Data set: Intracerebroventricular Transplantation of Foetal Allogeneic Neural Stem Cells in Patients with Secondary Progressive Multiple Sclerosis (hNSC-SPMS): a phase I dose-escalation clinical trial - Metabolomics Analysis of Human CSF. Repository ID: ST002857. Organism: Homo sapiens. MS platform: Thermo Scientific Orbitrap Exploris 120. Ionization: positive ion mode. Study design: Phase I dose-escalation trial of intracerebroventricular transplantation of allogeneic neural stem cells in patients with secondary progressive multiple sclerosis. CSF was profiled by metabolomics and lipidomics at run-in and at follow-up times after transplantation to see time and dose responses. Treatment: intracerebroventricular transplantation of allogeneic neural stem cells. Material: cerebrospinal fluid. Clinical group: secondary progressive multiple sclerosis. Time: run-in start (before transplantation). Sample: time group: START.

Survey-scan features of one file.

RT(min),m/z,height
3.81,285.894,6.7e5
3.81,434.306,6.5e5
3.81,434.807,6.4e5
3.81,326.920,5.9e5
3.81,338.906,5.3e5
3.81,119.029,5.1e5
3.81,188.000,4.8e5
3.81,92.504,4.4e5
3.81,407.756,4.2e5
3.81,299.879,3.8e5
3.81,77.001,3.8e5
3.81,143.981,3.5e5
3.81,161.995,3.4e5
3.81,359.819,3.4e5
3.81,246.863,3.3e5
3.81,101.012,3.0e5
3.81,813.126,2.7e5
3.81,143.997,2.6e5
3.81,400.766,2.5e5
3.81,116.517,2.4e5
3.81,297.037,2.1e5
3.81,788.617,2.0e5
3.81,113.528,1.9e5
3.81,129.524,1.7e5
3.81,249.593,1.7e5
3.81,384.325,1.7e5
3.81,121.023,1.6e5
3.81,70.991,1.6e5
3.81,433.819,1.5e5
3.81,397.333,1.3e5
3.81,315.891,1.3e5
3.81,160.970,1.3e5
3.81,235.132,1.1e5
3.81,160.984,1.0e5
3.82,131.035,7.0e5
3.82,296.038,6.5e5
3.82,83.060,6.2e5
3.82,200.996,6.1e5
3.82,178.991,5.9e5
3.82,114.519,5.9e5
3.82,420.290,5.7e5
3.82,169.977,5.2e5
3.82,167.963,4.7e5
3.82,203.022,4.5e5
3.82,130.958,4.5e5
3.82,129.536,4.1e5
3.82,121.958,4.0e5
3.82,122.964,4.0e5
3.82,183.982,3.8e5
3.82,119.515,3.5e5
3.82,104.008,3.1e5
3.82,169.960,2.9e5
3.82,249.957,2.5e5
3.82,120.526,2.4e5
3.82,162.984,2.4e5
3.82,128.951,2.3e5
3.82,68.495,2.2e5
3.82,254.645,2.1e5
3.82,69.495,2.1e5
3.82,78.500,1.9e5
3.82,100.932,1.9e5
3.82,168.976,1.8e5
3.82,164.981,1.7e5
3.82,338.342,1.5e5
3.82,811.669,1.5e5
3.82,222.032,1.5e5
3.82,137.000,1.3e5
3.82,272.902,1.2e5
3.82,234.132,6.8e5
3.82,340.905,5.4e5
3.82,142.959,5.4e5
3.82,119.523,5.1e5
3.82,213.011,4.6e5
3.82,115.516,4.4e5
3.82,248.148,4.0e5
3.82,333.047,3.5e5
3.82,165.983,3.3e5
3.82,313.894,2.9e5
3.82,259.029,2.8e5
3.82,119.514,2.8e5
3.82,427.298,2.2e5
3.82,407.346,2.2e5
3.82,96.961,2.0e5
3.82,127.979,1.8e5
3.82,406.338,1.6e5
3.82,215.008,1.5e5
3.82,398.341,1.5e5
3.82,91.028,1.4e5
3.82,252.460,1.3e5
3.83,172.006,7.2e5
3.83,200.000,6.8e5
3.83,137.988,6.3e5
3.83,157.974,5.0e5
3.83,302.916,4.7e5
3.83,155.987,3.9e5
3.83,120.026,3.8e5
3.83,96.515,3.3e5
3.83,67.996,2.7e5
3.83,161.494,2.7e5
3.83,177.981,2.7e5
3.83,115.517,2.7e5
3.83,147.970,2.6e5
3.83,96.011,2.5e5
3.83,132.955,2.4e5
3.83,239.237,2.2e5
3.83,129.979,2.0e5
3.83,127.972,1.9e5
3.83,72.937,1.9e5
3.83,591.069,1.9e5
3.83,189.489,1.4e5
3.83,150.988,1.3e5
3.83,114.964,7.1e5
3.83,125.530,4.9e5
3.83,407.820,3.5e5
3.83,172.977,3.2e5
3.83,329.919,2.9e5
3.83,108.015,2.5e5
3.83,313.929,2.4e5
3.83,95.004,2.4e5
3.83,288.889,2.2e5
3.83,595.156,2.0e5
3.83,668.178,1.9e5
3.83,196.994,1.9e5
3.83,409.820,1.7e5
3.83,303.904,1.5e5
3.83,179.986,1.4e5
3.83,190.071,1.3e5
3.83,89.011,4.4e5
3.83,117.960,4.1e5
3.83,137.037,3.8e5
3.83,251.935,3.3e5
3.83,201.991,2.9e5
3.83,150.996,2.8e5
3.83,117.026,2.7e5
3.83,224.989,2.5e5
3.83,169.006,2.2e5
3.83,84.081,2.0e5
3.83,272.914,1.1e5
3.84,119.029,6.9e5
3.84,196.017,6.6e5
3.84,131.035,6.0e5
3.84,117.530,4.8e5
3.84,213.946,4.6e5
3.84,181.996,4.0e5
3.84,131.022,3.4e5
3.84,182.962,2.5e5
3.84,140.981,2.3e5
3.84,172.990,1.7e5
3.84,152.489,1.7e5
3.84,197.001,1.6e5
3.84,170.488,1.5e5
3.84,87.510,1.4e5
3.84,143.963,1.1e5
3.84,107.020,5.0e5
3.84,175.492,4.6e5
3.84,139.041,3.6e5
3.84,261.465,2.6e5
3.84,131.023,2.4e5
3.84,125.536,2.4e5
3.84,193.504,2.2e5
3.84,100.076,2.1e5
3.84,456.168,1.9e5
3.84,89.003,1.6e5
3.84,131.033,1.5e5
3.84,186.988,1.4e5
3.84,115.527,1.3e5
3.84,196.997,1.1e5
3.84,539.146,1.1e5
3.84,128.071,1.0e5
3.85,300.055,2.9e5
3.85,556.173,2.2e5
3.85,118.017,1.1e5
3.85,108.023,6.1e5
3.85,105.016,4.4e5
3.85,200.972,3.6e5
3.85,125.964,2.6e5
3.85,249.939,2.6e5
3.85,110.009,2.4e5
3.85,168.999,2.4e5
3.85,191.001,2.3e5
3.85,166.991,2.2e5
3.85,234.459,1.8e5
3.86,593.158,5.7e5
3.86,138.480,4.4e5
3.86,140.951,3.0e5
3.86,117.024,2.9e5
3.86,155.987,2.9e5
3.86,261.890,2.3e5
3.86,575.106,1.5e5
3.86,172.991,1.5e5
3.86,119.517,1.4e5
3.86,300.921,1.4e5
3.86,373.105,9.8e4
3.86,300.555,1.7e5
3.86,155.975,1.5e5
3.86,259.894,9.4e4
3.86,279.232,8.2e4
3.87,115.964,7.3e5
3.87,611.169,1.3e5
3.87,247.968,8.8e4
